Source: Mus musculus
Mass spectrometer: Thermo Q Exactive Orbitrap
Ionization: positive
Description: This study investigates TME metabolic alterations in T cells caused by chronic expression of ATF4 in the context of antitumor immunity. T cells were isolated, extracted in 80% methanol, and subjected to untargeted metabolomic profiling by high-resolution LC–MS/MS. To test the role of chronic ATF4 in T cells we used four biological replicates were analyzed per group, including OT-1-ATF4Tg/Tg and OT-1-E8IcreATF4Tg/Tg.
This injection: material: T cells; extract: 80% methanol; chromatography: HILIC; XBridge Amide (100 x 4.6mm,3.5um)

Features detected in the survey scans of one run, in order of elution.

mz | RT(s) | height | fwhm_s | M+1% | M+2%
96.056 | 325 | 4.1e4 | 114 | - | -
118.094 | 325 | 3.2e4 | 49 | - | -
232.154 | 325 | 2.8e4 | 20 | - | -
146.117 | 325 | 2.8e4 | 27 | - | -
132.097 | 326 | 7.1e5 | 40 | - | -
118.082 | 326 | 1.6e5 | 28 | - | -
524.371 | 326 | 1.1e5 | 10 | - | -
846.617 | 326 | 4.6e4 | 30 | - | -
574.479 | 326 | 4.4e4 | 22 | - | -
132.118 | 328 | 1.9e5 | 20 | - | -
166.079 | 328 | 7.1e4 | 17 | - | -
123.092 | 328 | 3.4e4 | 10 | - | -
176.118 | 328 | 3.1e4 | 22 | - | -
170.081 | 330 | 2.6e5 | 35 | - | -
148.961 | 330 | 1.9e5 | 39 | - | -
164.935 | 330 | 1.8e5 | 33 | - | -
132.086 | 330 | 1.2e5 | 20 | - | -
522.355 | 330 | 7.2e4 | 10 | - | -
371.228 | 330 | 6.9e4 | 32 | - | -
166.080 | 330 | 6.6e4 | 17 | - | -
300.946 | 330 | 5.8e4 | 49 | - | -
196.181 | 330 | 4.3e4 | 7 | - | -
110.096 | 330 | 4.2e4 | 37 | - | -
314.305 | 330 | 3.4e4 | 18 | - | -
316.920 | 330 | 3.2e4 | 15 | - | -
496.339 | 332 | 2.7e5 | 8 | 25 | -
138.938 | 332 | 2.2e5 | 109 | - | -
455.347 | 332 | 7.4e4 | 13 | - | -
135.101 | 332 | 3.5e4 | 18 | - | -
127.050 | 332 | 3.1e4 | 20 | - | -
158.190 | 333 | 6.1e4 | 12 | - | -
502.292 | 333 | 5.0e4 | 12 | - | -
85.084 | 333 | 3.3e4 | 35 | - | -
482.360 | 335 | 6.4e4 | 7 | - | -
482.323 | 335 | 5.0e4 | 8 | - | -
230.149 | 335 | 3.5e4 | 40 | - | -
319.166 | 335 | 3.1e4 | 52 | - | -
414.215 | 337 | 4.1e5 | 10 | - | -
202.969 | 337 | 2.8e5 | 47 | - | -
398.241 | 337 | 1.4e5 | 10 | - | -
376.258 | 337 | 9.2e4 | 10 | - | -
220.941 | 337 | 6.2e4 | 69 | - | -
184.181 | 337 | 4.5e4 | 49 | - | -
235.180 | 337 | 4.5e4 | 18 | - | -
279.093 | 337 | 3.8e4 | 124 | - | -
236.915 | 337 | 3.5e4 | 30 | - | -
201.160 | 337 | 3.5e4 | 33 | - | -
343.310 | 338 | 1.0e5 | 12 | 34 | -
181.170 | 338 | 3.9e4 | 8 | - | -
195.149 | 338 | 3.7e4 | 23 | - | -
186.828 | 338 | 3.6e4 | 25 | - | -
349.284 | 338 | 3.4e4 | 10 | - | -
265.143 | 338 | 2.9e4 | 22 | - | -
133.099 | 340 | 2.9e5 | 27 | - | -
389.279 | 340 | 1.7e5 | 13 | 23 | -
132.987 | 340 | 5.9e4 | 47 | - | -
249.196 | 340 | 3.4e4 | 22 | - | -
163.027 | 342 | 4.6e4 | 47 | - | -
104.053 | 342 | 3.0e4 | 34 | - | -
154.122 | 342 | 2.8e4 | 23 | - | -
341.294 | 343 | 7.1e5 | 8 | 23 | -
191.008 | 343 | 2.5e5 | 32 | - | -
303.120 | 343 | 1.0e5 | 10 | - | -
122.964 | 343 | 9.2e4 | 52 | - | -
169.170 | 343 | 7.2e4 | 7 | - | -
175.034 | 343 | 6.5e4 | 34 | - | -
284.972 | 343 | 3.6e4 | 40 | - | -
132.097 | 345 | 7.7e5 | 39 | - | -
206.982 | 345 | 2.1e5 | 32 | - | -
132.090 | 345 | 1.1e5 | 12 | - | -
282.191 | 345 | 1.0e5 | 7 | - | -
182.190 | 345 | 8.8e4 | 27 | - | -
284.233 | 345 | 8.6e4 | 12 | - | -
157.170 | 345 | 4.1e4 | 57 | - | -
269.258 | 345 | 3.7e4 | 10 | - | -
235.152 | 345 | 3.7e4 | 44 | - | -
195.185 | 347 | 1.8e5 | 8 | - | -
150.977 | 347 | 7.7e4 | 49 | - | -
132.125 | 348 | 5.2e4 | 17 | - | -
214.191 | 350 | 4.1e5 | 7 | - | -
166.080 | 350 | 5.3e4 | 27 | - | -
127.123 | 350 | 4.1e4 | 128 | - | -
280.238 | 350 | 3.4e4 | 20 | - | -
228.170 | 350 | 2.9e4 | 37 | - | -
477.308 | 352 | 5.0e5 | 7 | 26 | 35
234.917 | 352 | 1.4e5 | 70 | - | -
305.222 | 352 | 8.7e4 | 10 | - | -
114.893 | 352 | 6.1e4 | 52 | - | -
192.039 | 352 | 5.9e4 | 44 | - | -
179.008 | 352 | 4.3e4 | 18 | - | -
208.980 | 352 | 3.4e4 | 13 | - | -
183.076 | 352 | 3.3e4 | 30 | - | -
246.784 | 352 | 2.9e4 | 27 | - | -
140.081 | 352 | 2.9e4 | 67 | - | -
218.943 | 353 | 3.9e5 | 47 | - | -
760.582 | 353 | 2.9e5 | 7 | - | -
112.896 | 353 | 2.6e5 | 49 | - | -
81.988 | 353 | 2.5e5 | 140 | - | -
132.119 | 353 | 2.1e5 | 23 | - | -
434.312 | 353 | 2.1e5 | 13 | - | -
160.901 | 353 | 5.4e4 | 18 | - | -
492.401 | 353 | 5.2e4 | 49 | - | -
118.101 | 353 | 5.2e4 | 79 | - | -
106.046 | 353 | 5.2e4 | 139 | - | -
395.410 | 353 | 4.8e4 | 34 | - | -
247.166 | 353 | 4.8e4 | 59 | - | -
180.987 | 353 | 4.3e4 | 47 | - | -
299.232 | 353 | 4.3e4 | 20 | - | -
110.060 | 353 | 4.2e4 | 74 | - | -
536.612 | 353 | 3.9e4 | 47 | - | -
259.249 | 353 | 3.9e4 | 27 | - | -
316.920 | 353 | 3.3e4 | 13 | - | -
288.985 | 353 | 3.3e4 | 23 | - | -
230.810 | 353 | 3.2e4 | 29 | - | -
190.107 | 353 | 2.9e4 | 17 | - | -
133.099 | 355 | 3.1e5 | 17 | - | -
196.169 | 355 | 7.6e4 | 7 | - | -
118.072 | 355 | 4.2e4 | 82 | - | -
99.092 | 355 | 4.2e4 | 104 | - | -
172.851 | 355 | 4.2e4 | 30 | - | -
244.786 | 355 | 3.3e4 | 27 | - | -
130.159 | 357 | 4.1e5 | 8 | - | -
132.084 | 357 | 1.9e5 | 49 | - | -
61.040 | 357 | 1.3e5 | 159 | - | -
129.139 | 357 | 8.2e4 | 34 | - | -
166.093 | 357 | 6.5e4 | 49 | - | -
102.066 | 357 | 4.7e4 | 106 | - | -
126.074 | 358 | 4.6e4 | 60 | - | -
116.107 | 358 | 2.9e4 | 24 | - | -
285.217 | 360 | 6.4e4 | 20 | - | -
458.377 | 360 | 5.7e4 | 10 | - | -
166.092 | 360 | 5.2e4 | 32 | - | -
128.071 | 362 | 7.3e5 | 60 | - | -
195.185 | 362 | 1.8e5 | 8 | - | -
203.223 | 362 | 1.1e5 | 32 | - | -
94.930 | 362 | 5.1e4 | 18 | - | -
228.196 | 362 | 4.8e4 | 87 | - | -
144.927 | 362 | 4.2e4 | 17 | - | -
222.005 | 362 | 3.8e4 | 35 | - | -
135.003 | 362 | 3.3e4 | 44 | - | -
139.097 | 362 | 2.9e4 | 24 | - | -
188.176 | 363 | 4.8e5 | 42 | 9 | -
104.992 | 363 | 4.5e5 | 49 | - | -
214.191 | 363 | 4.0e5 | 7 | - | -
156.149 | 363 | 3.6e5 | 44 | - | -
170.092 | 363 | 3.3e5 | 15 | - | -
181.028 | 363 | 3.0e5 | 54 | - | -
434.312 | 363 | 2.2e5 | 8 | - | -
146.019 | 363 | 2.1e5 | 65 | - | -
165.051 | 363 | 1.9e5 | 40 | - | -
382.342 | 363 | 1.3e5 | 10 | - | -
158.165 | 363 | 1.1e5 | 49 | - | -
186.995 | 363 | 1.0e5 | 45 | - | -
241.049 | 363 | 9.3e4 | 35 | - | -
167.154 | 363 | 7.5e4 | 7 | - | -
176.139 | 363 | 7.2e4 | 15 | - | -
251.211 | 363 | 7.1e4 | 7 | - | -
250.228 | 363 | 6.8e4 | 10 | - | -
323.269 | 363 | 6.2e4 | 13 | - | -
208.013 | 363 | 5.4e4 | 49 | - | -
297.253 | 363 | 5.2e4 | 22 | - | -
197.103 | 363 | 5.2e4 | 10 | - | -
183.124 | 363 | 4.9e4 | 39 | - | -
78.956 | 363 | 4.5e4 | 17 | - | -
199.001 | 363 | 4.4e4 | 22 | - | -
225.072 | 363 | 4.4e4 | 29 | - | -
147.053 | 363 | 3.9e4 | 45 | - | -
478.386 | 363 | 3.7e4 | 54 | - | -
237.979 | 363 | 3.7e4 | 29 | - | -
266.222 | 363 | 3.4e4 | 10 | - | -
258.170 | 363 | 3.4e4 | 34 | - | -
393.285 | 365 | 6.1e5 | 12 | - | -
283.238 | 365 | 4.3e5 | 19 | 19 | -
267.206 | 365 | 3.3e5 | 14 | 15 | -
210.135 | 365 | 3.0e5 | 20 | - | -
414.215 | 365 | 2.2e5 | 7 | - | -
239.175 | 365 | 1.0e5 | 8 | - | -
210.112 | 365 | 8.7e4 | 29 | - | -
184.108 | 365 | 6.1e4 | 45 | - | -
200.023 | 365 | 5.6e4 | 32 | - | -
170.854 | 365 | 4.7e4 | 42 | - | -
98.919 | 365 | 4.6e4 | 47 | - | -
246.206 | 365 | 4.3e4 | 10 | - | -
192.175 | 365 | 4.1e4 | 8 | - | -
300.180 | 365 | 4.1e4 | 15 | - | -
213.113 | 365 | 4.0e4 | 25 | - | -
269.186 | 365 | 3.7e4 | 25 | - | -
408.815 | 365 | 3.6e4 | 14 | - | -
141.088 | 365 | 3.5e4 | 10 | - | -
125.071 | 367 | 6.5e5 | 62 | - | -
230.140 | 367 | 5.7e5 | 101 | - | -
218.175 | 367 | 5.0e5 | 22 | - | -
96.922 | 367 | 1.6e5 | 44 | - | -
187.144 | 367 | 1.5e5 | 19 | - | -
260.185 | 367 | 1.2e5 | 34 | - | -
255.243 | 367 | 6.6e4 | 17 | - | -
231.124 | 367 | 6.2e4 | 20 | - | -
274.201 | 367 | 5.9e4 | 24 | - | -
80.948 | 367 | 5.1e4 | 34 | - | -
165.113 | 367 | 5.1e4 | 55 | - | -
